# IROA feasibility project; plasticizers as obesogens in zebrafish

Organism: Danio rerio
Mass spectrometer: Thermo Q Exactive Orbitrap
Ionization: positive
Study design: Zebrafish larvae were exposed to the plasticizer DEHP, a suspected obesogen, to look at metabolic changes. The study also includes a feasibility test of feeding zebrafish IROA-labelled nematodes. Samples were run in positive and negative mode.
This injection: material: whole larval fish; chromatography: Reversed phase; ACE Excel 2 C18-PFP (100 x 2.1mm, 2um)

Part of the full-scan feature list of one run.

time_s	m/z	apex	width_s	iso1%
46	177.007	3.3e5	2	-
46	93.055	2.7e5	2	-
46	112.028	2.1e5	2	-
46	212.054	1.9e5	5	-
46	192.980	1.6e5	2	-
46	76.076	1.2e5	2	-
46	191.972	5.7e4	2	-
46	84.015	5.3e4	2	-
46	174.160	4.7e4	3	-
46	93.020	4.3e4	2	-
47	220.557	2.1e5	2	20
47	75.044	1.0e5	2	-
47	107.031	8.1e4	2	-
47	131.002	4.2e4	2	-
47	204.097	2.3e5	4	9
47	482.185	1.9e5	1	22
47	173.608	7.7e4	2	-
47	306.213	7.0e4	1	-
47	219.538	5.7e4	4	-
47	177.135	1.9e5	2	-
47	289.161	4.7e4	1	-
47	143.579	2.7e5	2	-
47	356.075	1.8e5	3	16
47	86.060	1.3e5	2	-
47	292.103	1.2e5	3	15
47	332.094	8.5e4	2	-
47	270.061	7.8e4	2	20
47	126.019	5.7e4	2	-
47	172.083	4.8e4	2	-
47	128.951	4.6e4	4	-
47	143.063	4.4e4	2	-
48	195.047	2.2e5	3	-
48	87.044	1.9e5	2	-
48	119.084	1.2e5	2	-
48	152.584	1.2e5	2	-
48	274.092	1.0e5	3	-
48	134.117	7.3e4	2	-
48	183.539	6.9e4	3	-
48	145.026	4.9e4	2	-
48	116.046	3.2e5	2	5
48	181.033	2.8e5	2	-
48	230.150	2.6e5	3	20
48	205.081	1.5e5	2	-
48	153.769	2.6e5	3	26
48	186.634	1.4e5	8	-
48	243.004	6.0e4	2	-
48	148.113	5.9e4	4	-
48	136.508	4.3e4	2	-
48	119.516	4.9e4	2	-
48	117.013	4.3e4	2	-
48	222.096	4.3e4	5	-
49	225.120	2.4e5	2	26
49	114.055	1.4e5	3	12
49	198.062	1.1e5	2	-
49	154.967	4.8e4	323	-
49	149.034	4.1e4	2	-
49	243.183	2.5e5	2	9
49	105.104	1.7e5	3	-
49	150.022	9.4e4	2	-
49	204.171	8.2e4	5	-
49	207.207	4.5e4	2	-
49	191.102	2.2e5	2	8
49	103.521	4.8e4	2	-
49	118.121	4.2e4	1	-
49	115.087	1.7e5	2	-
50	182.048	6.9e4	2	-
50	524.147	1.3e5	3	-
50	295.217	1.0e5	1	-
50	298.096	6.8e4	3	-
50	262.103	5.9e4	2	-
50	275.135	5.9e4	3	-
50	301.582	5.6e4	2	-
50	292.578	5.2e4	3	-
50	200.076	6.6e4	3	-
50	281.070	4.1e4	3	-
50	117.068	1.2e5	2	-
50	79.520	9.5e4	10	-
50	223.074	7.4e4	2	-
50	321.054	5.4e4	3	-
50	274.061	5.2e4	3	33
50	644.237	5.0e4	3	-
50	168.065	4.2e4	4	-
51	138.052	2.9e5	2	6
51	280.051	1.3e5	3	26
51	221.112	1.1e5	2	-
51	264.076	9.3e4	3	31
51	487.164	8.0e4	3	25
51	189.047	5.2e4	2	-
51	298.113	1.8e5	2	14
51	129.102	1.1e5	2	-
51	109.029	8.9e4	4	-
51	589.129	7.1e4	4	-
51	524.651	6.3e4	3	37
51	148.039	5.3e4	303	-
51	271.045	4.4e4	4	-
51	200.044	1.3e5	2	-
51	335.095	9.4e4	2	-
51	257.074	5.6e4	2	-
52	196.080	7.7e4	2	-
52	129.066	4.6e4	3	-
52	248.124	3.3e5	2	10
52	191.038	4.3e4	3	-
52	658.225	4.3e4	1	-
53	148.437	6.0e4	5	-
53	123.594	6.1e4	2	-
53	112.062	6.0e4	3	-
53	276.118	4.2e4	3	-
53	90.548	4.1e4	8	-
53	100.076	4.0e4	4	-
53	288.147	2.4e5	2	12
53	162.076	2.2e5	2	7
53	136.092	2.0e5	2	-
53	117.102	1.8e5	3	-
53	235.092	1.7e5	2	9
53	202.597	1.2e5	3	29
53	180.990	9.4e4	24	-
53	252.174	9.1e4	2	-
53	81.014	6.6e4	24	-
53	199.987	6.5e4	65	-
53	269.183	6.0e4	2	-
53	93.074	4.8e4	2	-
53	291.165	4.8e4	2	-
53	222.152	4.7e4	5	-
53	72.055	4.4e4	2	-
53	263.146	3.4e5	2	9
53	285.128	3.0e5	2	9
53	266.164	2.6e5	2	8
53	249.156	2.2e5	2	10
53	106.086	1.3e5	2	-
53	139.067	8.1e4	4	-
53	173.051	7.9e4	3	-
53	214.051	7.8e4	3	-
53	160.133	6.8e4	2	-
53	263.087	4.5e4	2	-
53	100.529	4.2e4	14	-
54	170.032	1.7e5	4	-
54	271.138	1.3e5	3	6
54	175.107	1.1e5	3	-
54	274.157	5.2e4	3	-
54	196.072	1.4e5	6	-
54	116.107	1.3e5	3	-
54	218.113	6.9e4	2	-
54	142.962	6.2e4	310	-
54	187.071	4.9e4	2	-
54	102.536	4.4e4	5	-
54	205.081	1.3e5	2	-
54	88.525	9.6e4	25	-
54	193.989	8.1e4	110	-
54	173.092	4.7e4	2	-
54	173.042	4.3e4	2	-
55	136.048	2.4e5	4	5
55	142.025	7.5e4	2	-
55	262.102	6.0e4	3	-
55	353.090	1.6e5	6	28
55	90.092	1.6e5	2	-
55	171.051	5.1e4	2	-
55	137.527	4.5e4	2	-
55	191.102	3.1e5	2	8
55	117.085	2.1e5	2	-
55	189.061	7.6e4	2	-
55	188.175	7.6e4	10	-
55	211.043	6.0e4	2	-
55	249.107	5.8e4	2	-
55	160.102	4.3e4	3	-
55	152.022	4.1e4	3	-
56	82.026	1.6e5	24	-
56	184.072	6.7e4	3	-
56	151.097	4.5e4	3	-
56	171.027	7.9e4	2	-
57	205.118	1.2e5	3	9
57	184.094	1.0e5	3	-
57	127.072	9.7e4	2	-
57	187.108	4.2e4	3	-
57	127.050	5.5e4	3	-
58	219.098	1.4e5	3	11
58	140.043	4.1e4	2	-
58	138.055	1.1e5	3	-
58	204.098	5.7e4	3	-
58	160.037	4.6e4	3	-
58	136.041	4.2e4	3	-
58	214.081	4.8e4	2	-
59	181.049	1.6e5	2	18
59	111.039	1.0e5	24	-
59	90.020	6.1e4	25	-
59	176.972	1.6e5	108	-
59	169.541	1.0e5	2	-
59	304.100	5.8e4	3	-
60	144.102	1.2e5	3	-
60	185.030	6.4e4	2	-
61	249.108	1.0e5	3	-
61	225.132	8.0e4	3	-
61	217.068	4.9e4	2	-
61	175.107	2.3e5	3	7
61	276.118	6.5e4	3	12
61	104.045	5.0e4	13	-
61	121.072	5.7e4	13	-
61	126.027	4.7e4	3	-
62	172.618	7.7e4	3	-
62	244.129	5.8e4	4	-
62	102.518	5.4e4	13	-
